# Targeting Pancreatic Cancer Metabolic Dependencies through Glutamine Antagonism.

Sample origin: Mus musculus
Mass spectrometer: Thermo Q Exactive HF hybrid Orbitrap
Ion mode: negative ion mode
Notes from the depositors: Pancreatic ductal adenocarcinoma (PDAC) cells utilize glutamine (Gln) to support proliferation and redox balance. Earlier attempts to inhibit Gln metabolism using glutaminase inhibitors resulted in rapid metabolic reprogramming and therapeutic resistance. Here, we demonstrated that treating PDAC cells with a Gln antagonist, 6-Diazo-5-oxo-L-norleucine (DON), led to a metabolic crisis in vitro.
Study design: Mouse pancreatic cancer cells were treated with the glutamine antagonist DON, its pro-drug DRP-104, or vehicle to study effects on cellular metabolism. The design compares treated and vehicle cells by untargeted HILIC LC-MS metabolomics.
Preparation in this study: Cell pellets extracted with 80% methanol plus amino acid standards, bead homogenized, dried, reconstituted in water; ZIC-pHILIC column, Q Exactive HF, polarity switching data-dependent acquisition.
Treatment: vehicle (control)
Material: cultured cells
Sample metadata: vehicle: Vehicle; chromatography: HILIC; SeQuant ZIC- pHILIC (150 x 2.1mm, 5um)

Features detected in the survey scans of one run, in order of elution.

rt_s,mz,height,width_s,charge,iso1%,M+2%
3,107.0350,4.6e4,6,-,-,-
8,271.2274,1.9e5,4,-,-,-
8,145.0856,1.9e5,7,-,-,-
8,121.9451,1.8e5,6,-,-,-
8,131.0336,1.7e5,6,-,-,-
8,121.9216,1.6e5,5,-,-,-
8,169.0969,1.6e5,7,-,-,-
8,159.1020,1.6e5,5,-,-,-
8,153.0662,1.6e5,5,-,-,-
8,225.1852,1.6e5,4,-,-,-
8,78.0416,1.5e5,5,-,-,-
8,137.0341,1.5e5,5,-,-,-
8,112.0394,1.5e5,12,-,-,-
8,89.0382,1.5e5,11,-,-,-
8,110.0350,1.5e5,14,-,-,-
8,151.0506,1.5e5,7,-,-,-
8,98.9655,1.5e5,5,-,-,-
8,116.0346,1.4e5,10,-,-,-
8,121.8993,1.4e5,7,-,-,-
8,137.0351,1.4e5,10,-,-,-
8,164.0711,1.4e5,9,-,-,-
8,114.0186,1.3e5,9,-,-,-
8,153.0548,1.3e5,9,-,-,-
8,151.0386,1.2e5,6,-,-,-
8,78.0186,1.2e5,11,-,-,-
8,83.0126,1.2e5,6,-,-,-
8,102.0182,1.2e5,5,-,-,-
8,113.0346,1.2e5,8,-,-,-
8,295.2629,1.2e5,5,-,-,-
8,199.1338,1.2e5,11,-,-,-
8,78.0527,1.2e5,9,-,-,-
8,299.2582,1.2e5,4,-,-,-
8,311.2947,1.1e5,5,-,-,-
8,154.0859,1.1e5,13,-,-,-
8,128.0515,1.1e5,5,-,-,-
8,113.0230,1.0e5,11,-,-,-
8,202.0711,9.9e4,6,-,-,-
8,100.0390,9.8e4,9,-,-,-
8,251.2006,9.7e4,4,-,-,-
8,159.0650,9.5e4,5,-,-,-
8,126.0548,9.5e4,11,-,-,-
8,108.0441,9.5e4,9,-,-,-
8,121.9670,9.2e4,9,-,-,-
8,185.1536,9.1e4,12,-,-,-
8,113.0593,9.1e4,9,-,-,-
8,151.0396,8.9e4,13,-,-,-
8,78.0299,8.7e4,7,-,-,-
8,127.0749,8.5e4,9,-,-,-
8,155.0449,8.5e4,8,-,-,-
8,239.2004,8.4e4,4,-,-,-
8,144.0651,8.2e4,8,-,-,-
8,140.0711,7.9e4,9,-,-,-
8,150.0555,7.9e4,9,-,-,-
8,82.9599,7.8e4,5,-,-,-
8,174.0980,7.7e4,9,-,-,-
8,99.0437,7.6e4,7,-,-,-
8,152.0711,7.6e4,9,-,-,-
8,180.9886,7.5e4,10,-,-,-
8,150.0545,7.4e4,14,-,-,-
8,213.1484,7.3e4,7,-,-,-
8,331.2638,7.3e4,4,-,-,-
8,161.0346,7.3e4,6,-,-,-
8,213.1497,7.1e4,7,-,-,-
8,337.3104,7.1e4,7,-,-,-
8,119.0338,7.0e4,7,-,-,-
8,130.0503,7.0e4,7,-,-,-
8,138.0549,6.9e4,4,-,-,-
8,183.1014,6.9e4,7,-,-,-
8,209.1171,6.7e4,13,-,-,-
8,144.0447,6.6e4,6,-,-,-
8,241.1796,6.6e4,6,-,-,-
8,124.0501,6.6e4,11,-,-,-
8,187.1337,6.5e4,12,-,-,-
8,155.0710,6.4e4,7,-,-,-
8,327.2319,6.3e4,5,-,-,-
8,141.0551,6.3e4,12,-,-,-
8,141.0655,6.2e4,11,-,-,-
8,143.0335,6.2e4,12,-,-,-
8,140.0339,6.1e4,7,-,-,-
8,163.0389,6.0e4,9,-,-,-
8,128.0701,6.0e4,6,-,-,-
8,169.0856,5.7e4,9,-,-,-
8,139.0508,5.7e4,9,-,-,-
8,211.1330,5.7e4,9,-,-,-
8,329.2477,5.7e4,4,-,-,-
8,126.0186,5.7e4,7,-,-,-
8,127.0386,5.6e4,9,-,-,-
8,277.1436,5.6e4,11,-,-,-
8,199.0970,5.4e4,7,-,-,-
8,78.0071,5.2e4,9,-,-,-
8,155.0699,5.2e4,6,-,-,-
8,152.0461,5.2e4,7,-,-,-
8,164.0341,5.0e4,9,-,-,-
8,153.0298,5.0e4,7,-,-,-
8,158.0821,5.0e4,9,-,-,-
8,141.0542,5.0e4,11,-,-,-
8,152.0340,5.0e4,14,-,-,-
8,193.0710,5.0e4,10,-,-,-
8,158.0806,4.8e4,11,-,-,-
8,167.0706,4.8e4,7,-,-,-
8,184.0611,4.4e4,12,-,-,-
8,130.0578,4.4e4,7,-,-,-
8,293.1751,4.4e4,11,-,-,-
8,78.0406,4.3e4,18,-,-,-
8,172.0973,4.3e4,9,-,-,-
8,193.0864,3.4e4,10,-,-,-
8,180.0659,3.3e4,7,-,-,-
8,213.0765,3.2e4,14,-,-,-
8,183.1379,3.1e4,18,-,-,-
8,105.0178,3.0e4,7,-,-,-
8,313.2376,3.0e4,12,-,-,-
8,208.0969,2.8e4,8,-,-,-
8,141.0185,2.8e4,14,-,-,-
8,168.0662,2.7e4,11,-,-,-
9,126.0295,1.4e5,11,-,-,-
9,135.9439,1.3e5,11,-,-,-
9,121.9009,1.3e5,6,-,-,-
9,121.9246,1.2e5,6,-,-,-
9,172.9573,1.2e5,10,-,-,-
9,95.9788,1.1e5,8,-,-,-
9,110.0346,1.1e5,12,-,-,-
9,137.0229,9.6e4,9,-,-,-
9,135.0436,9.6e4,11,-,-,-
9,96.0077,9.4e4,11,-,-,-
9,146.0241,8.5e4,8,-,-,-
9,123.0553,7.7e4,11,-,-,-
9,99.0074,7.7e4,10,-,-,-
9,78.0309,7.6e4,9,-,-,-
9,199.1328,7.1e4,9,-,-,-
9,78.0204,6.6e4,12,-,-,-
9,146.0232,6.6e4,10,-,-,-
9,139.0499,5.8e4,8,-,-,-
9,187.0965,5.4e4,10,-,-,-
9,78.0081,5.4e4,9,-,-,-
9,155.1064,5.3e4,6,-,-,-
9,78.0430,5.3e4,10,-,-,-
9,312.0111,4.7e4,11,-,-,-
9,156.0656,4.6e4,9,-,-,-
9,78.0537,4.6e4,9,-,-,-
9,113.0599,4.4e4,11,-,-,-
9,144.1106,4.3e4,9,-,-,-
9,123.0073,3.8e4,13,-,-,-
9,147.0185,3.8e4,8,-,-,-
9,78.0388,3.7e4,4,-,-,-
9,165.0658,3.6e4,8,-,-,-
9,153.0655,3.6e4,13,-,-,-
9,78.0348,3.4e4,11,-,-,-
9,133.0648,3.4e4,9,-,-,-
9,116.0789,3.4e4,9,-,-,-
9,141.0906,3.0e4,11,-,-,-
9,78.0477,2.7e4,7,-,-,-
9,78.0317,2.7e4,10,-,-,-
10,121.9227,1.1e5,10,-,-,-
10,239.0588,9.7e4,8,-,-,-
10,78.0194,9.5e4,8,-,-,-
10,78.0424,9.1e4,7,-,-,-
10,235.1696,8.7e4,15,-,-,-
10,136.0390,7.8e4,10,-,-,-
10,151.0499,6.7e4,9,-,-,-
10,213.1849,6.4e4,10,-,-,-
10,192.1029,6.3e4,12,-,-,-
10,191.1064,6.0e4,12,-,-,-
10,113.0343,5.8e4,14,-,-,-
10,223.0274,5.7e4,11,-,-,-
10,121.9024,5.5e4,9,-,-,-
10,167.0565,5.1e4,18,-,-,-
10,220.1460,4.6e4,20,-,-,-
10,141.0915,4.4e4,10,-,-,-
10,247.1696,4.0e4,12,-,-,-
10,110.0709,4.0e4,12,-,-,-
10,135.0298,3.8e4,10,-,-,-
10,138.0189,3.8e4,8,-,-,-
10,140.0702,3.7e4,11,-,-,-
10,152.0702,3.4e4,12,-,-,-
10,166.0934,3.1e4,12,-,-,-
10,249.1488,3.1e4,11,-,-,-
10,261.1852,3.0e4,10,-,-,-
10,172.1417,3.0e4,11,-,-,-
10,154.0497,3.0e4,11,-,-,-
10,170.0815,2.9e4,11,-,-,-
10,297.0456,2.8e4,7,-,-,-
10,148.0394,2.7e4,11,-,-,-
12,88.0028,1.7e5,11,-,-,-
12,72.0080,1.3e5,10,-,-,-
12,121.0394,6.9e4,15,-,-,-
12,192.1018,6.7e4,12,-,-,-
12,201.1122,6.4e4,11,-,-,-
12,109.0282,5.9e4,12,-,-,-
12,163.0610,5.4e4,11,-,-,-
12,83.0491,4.3e4,12,-,-,-
12,87.0189,3.8e4,11,-,-,-
12,112.9981,3.8e4,10,-,-,-
12,150.0661,3.5e4,17,-,-,-
12,173.1180,3.4e4,10,-,-,-
12,219.2329,3.0e4,13,-,-,-
14,92.0241,1.7e5,12,-,-,-
14,86.0235,1.6e5,11,-,-,-
14,145.0501,1.1e5,9,-,-,-
14,91.0285,1.0e5,8,-,-,-
14,82.0399,5.9e4,12,-,-,-
